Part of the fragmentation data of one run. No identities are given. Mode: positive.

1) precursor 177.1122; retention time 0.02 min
                 Mass    Relative intensity
              61.0293                   100
              65.0393                     2
              89.0603                    52
              96.0175                     2
             149.0237                    37
             167.0559                    13
             169.0349                     3

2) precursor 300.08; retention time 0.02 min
                 Mass    Relative intensity
              73.0475                    31
              91.0579                    59
              92.0571                     9
              93.0548                     7
             227.0395                     6
             228.0425                    11
             268.9984                     8
             269.9968                   100
             284.0511                    63
             286.0288                    86

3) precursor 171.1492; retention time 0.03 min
                 Mass    Relative intensity
              55.0552                    15
              57.0706                     2
              69.0706                     7
              72.0452                    58
              83.0863                    18
              89.0717                    60
              93.0704                     1
              97.1016                     2
             171.1494                   100

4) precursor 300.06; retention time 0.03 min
                 Mass    Relative intensity
              52.9584                     7
              65.0858                     7
              73.0476                    15
              74.0467                     8
              91.0582                    50
              92.0570                    11
              93.0547                    16
             226.0442                     7
             228.0417                    16
             268.9959                    29
             269.9969                   100
             284.0518                    57
             286.0282                    80
             300.0609                    85

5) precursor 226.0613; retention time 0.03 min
                 Mass    Relative intensity
              66.0682                    31
             155.8127                     5
             210.0308                    10
             212.0082                    35
             226.0628                   100

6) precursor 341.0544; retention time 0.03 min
                 Mass    Relative intensity
              61.0114                     2
              65.9616                     8
              65.9653                    11
              72.0778                     2
              73.0476                    42
              87.9284                     2
              91.0581                   100
             268.9782                    22
             285.0103                    28
             299.0582                     2
             301.8871                     2
             341.0546                    38

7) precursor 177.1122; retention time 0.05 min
                 Mass    Relative intensity
              61.0293                   100
              89.0604                    48
             106.9912                     1
             107.0529                     2
             121.0288                     3
             149.0235                    40
             149.0440                     3
             167.0558                    17
             169.0350                     3

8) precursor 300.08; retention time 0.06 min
                 Mass    Relative intensity
              65.9539                    18
              65.9576                    31
              73.0475                    35
              91.0581                    41
              92.0573                    11
              93.0549                    13
             228.0391                     7
             243.0535                     7
             267.9992                     8
             268.9973                    23
             269.9972                   100
             284.0514                    50
             285.0305                     8
             286.0285                    77

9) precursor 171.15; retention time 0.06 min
                 Mass    Relative intensity
              55.0552                    10
              69.0707                     8
              72.0452                    54
              82.9454                     2
              83.0864                    19
              89.0716                    61
              94.0612                     2
              97.1018                     1
             120.0270                     1
             125.0966                     2
             135.1171                     1
             171.1494                   100

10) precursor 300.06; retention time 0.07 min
                 Mass    Relative intensity
              73.0476                    27
              74.0471                     5
              91.0577                    43
              92.0575                    11
              93.0544                     8
             226.0454                     7
             228.0416                    13
             268.9956                    13
             269.9972                   100
             284.0494                    30
             286.0286                    60
             300.0624                    85

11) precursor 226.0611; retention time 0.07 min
                 Mass    Relative intensity
              65.9650                    50
              88.8765                     5
             148.1447                     5
             210.0301                     7
             212.0098                    31
             226.0630                   100

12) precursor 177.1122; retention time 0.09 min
                 Mass    Relative intensity
              61.0293                   100
              65.0509                     1
              89.0604                    56
             121.0288                     2
             149.0236                    41
             167.0554                    17
             169.0347                     4
             174.9141                     2

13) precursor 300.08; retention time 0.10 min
                 Mass    Relative intensity
              64.0514                     6
              66.9405                    18
              73.0477                    11
              74.0471                     7
              88.9264                     8
              91.0582                    60
              92.0572                    12
              93.0550                    10
             155.9721                     6
             226.0441                     7
             268.9966                    26
             269.9975                   100
             284.0501                    59
             286.0287                    78

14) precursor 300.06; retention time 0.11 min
                 Mass    Relative intensity
              66.0701                    40
              73.0476                    28
              91.0578                    40
              92.0573                    13
              93.0547                    23
             199.2393                     7
             226.0439                     7
             227.0435                     7
             267.9987                     6
             268.9964                     6
             269.9969                   100
             284.0517                    41
             286.0300                    56
             300.0615                    78

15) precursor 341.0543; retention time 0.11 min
                 Mass    Relative intensity
              73.0477                    31
              91.0580                   100
             148.9412                     2
             164.9661                     2
             268.9784                    22
             269.0134                     4
             270.9595                     2
             285.0098                    26
             299.0611                     3
             303.0218                     3
             324.9862                     4
             341.0539                    29

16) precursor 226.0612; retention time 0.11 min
                 Mass    Relative intensity
              65.9640                    46
              91.0580                     5
             210.0137                     9
             210.0318                     7
             212.0101                    23
             226.0630                   100

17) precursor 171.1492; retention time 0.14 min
                 Mass    Relative intensity
              55.0551                    12
              57.0707                     1
              57.0837                     1
              69.0706                     6
              71.0865                     1
              72.0452                    59
              82.9457                     2
              83.0863                    14
              85.1016                     1
              89.0716                    64
              97.1012                     2
             125.1326                     1
             171.1493                   100

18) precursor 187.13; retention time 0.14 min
                 Mass    Relative intensity
              55.0553                     4
              83.0863                    16
              88.0222                   100
             187.1263                    57

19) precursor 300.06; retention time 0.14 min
                 Mass    Relative intensity
              73.0475                    31
              74.0470                     6
              91.0580                    40
              92.0571                     9
              93.0545                    10
             228.0418                    11
             267.9995                    12
             268.9977                    21
             269.9971                   100
             282.0518                     6
             284.0501                    37
             286.0284                    73
             300.0618                    53

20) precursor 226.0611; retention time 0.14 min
                 Mass    Relative intensity
              65.9654                    42
              74.0472                     4
              79.9098                     5
              91.0579                     5
             193.9994                     5
             212.0090                    32
             226.0631                   100

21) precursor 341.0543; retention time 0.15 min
                 Mass    Relative intensity
              57.9057                     2
              73.0476                    36
              91.0580                   100
             212.2079                     2
             268.9789                    25
             269.0141                     4
             270.0533                     2
             285.0098                    31
             299.0610                     3
             303.0208                     4
             324.9890                     4
             341.0544                    50

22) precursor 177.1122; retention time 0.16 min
                 Mass    Relative intensity
              61.0293                   100
              89.0604                    53
             103.1301                     2
             107.0528                     2
             149.0236                    44
             149.0455                     3
             167.0558                    17
             169.0355                     4

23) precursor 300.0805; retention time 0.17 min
                 Mass    Relative intensity
              73.0477                    24
              74.0473                     8
              74.0510                     8
              91.0581                    43
              92.0575                    13
              93.0547                     7
             124.8596                     6
             228.0405                    24
             267.9995                     9
             268.9971                     8
             269.9974                   100
             284.0493                    54
             286.0290                    73
             289.8199                     6

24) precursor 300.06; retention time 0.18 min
                 Mass    Relative intensity
              53.9212                     6
              66.0681                    35
              66.0719                     9
              73.0476                    27
              85.0338                     6
              91.0580                    41
              92.0569                     7
              93.0547                     8
             228.0410                    11
             268.9963                    12
             269.9965                   100
             284.0525                    20
             286.0295                    60
             300.0610                    79

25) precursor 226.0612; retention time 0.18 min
                 Mass    Relative intensity
              65.9021                     5
              66.9843                     6
              91.0580                     6
              91.8713                     6
              93.0550                     8
             141.1320                     5
             142.0390                     5
             159.1098                     5
             210.0122                     8
             210.0302                    10
             212.0094                    37
             226.0631                   100

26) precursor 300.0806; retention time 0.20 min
                 Mass    Relative intensity
              66.9419                    22
              73.0475                    30
              74.0470                     5
              91.0578                    43
              92.0572                    18
              93.0549                     9
             152.1616                     5
             228.0419                     6
             267.9973                     7
             268.9975                    11
             269.9969                   100
             284.0496                    23
             286.0280                    62
             288.0068                     6

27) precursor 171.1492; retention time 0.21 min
                 Mass    Relative intensity
              53.9399                     8
              55.0552                    17
              69.0706                     7
              72.0452                    82
              83.0864                    23
              88.9529                     2
              89.0716                    72
             101.0089                     5
             112.9671                     5
             119.0194                    29
             126.9557                     3
             137.0299                     9
             147.9689                     7
             171.1494                   100

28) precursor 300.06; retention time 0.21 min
                 Mass    Relative intensity
              73.0477                    10
              90.9484                     5
              91.0581                    31
             208.8845                     7
             253.8808                     8
             266.9975                     4
             267.9999                    27
             269.9972                    55
             276.8719                     5
             279.1100                     5
             284.0506                    10
             286.0295                    39
             300.0614                   100

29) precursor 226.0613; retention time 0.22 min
                 Mass    Relative intensity
              66.0676                    51
              66.0713                    36
             179.9551                    10
             202.9719                    20
             210.0113                    13
             212.0099                    41
             220.9068                    17
             226.0629                   100

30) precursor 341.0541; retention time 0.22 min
                 Mass    Relative intensity
              53.0198                     4
              66.9539                    18
              73.0476                    49
              91.0580                   100
             268.9778                    31
             276.1407                     4
             285.0088                    34
             324.9860                     5
             332.2871                     5
             341.0546                    58

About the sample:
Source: Nigrospora oryzae
Acquired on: Q Exactive Plus
Study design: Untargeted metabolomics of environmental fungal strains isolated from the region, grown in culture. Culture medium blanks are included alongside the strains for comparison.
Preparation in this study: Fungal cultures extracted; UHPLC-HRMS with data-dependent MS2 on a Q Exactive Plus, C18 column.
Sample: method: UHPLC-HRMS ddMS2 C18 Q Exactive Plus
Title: environmental fungi dataset 01
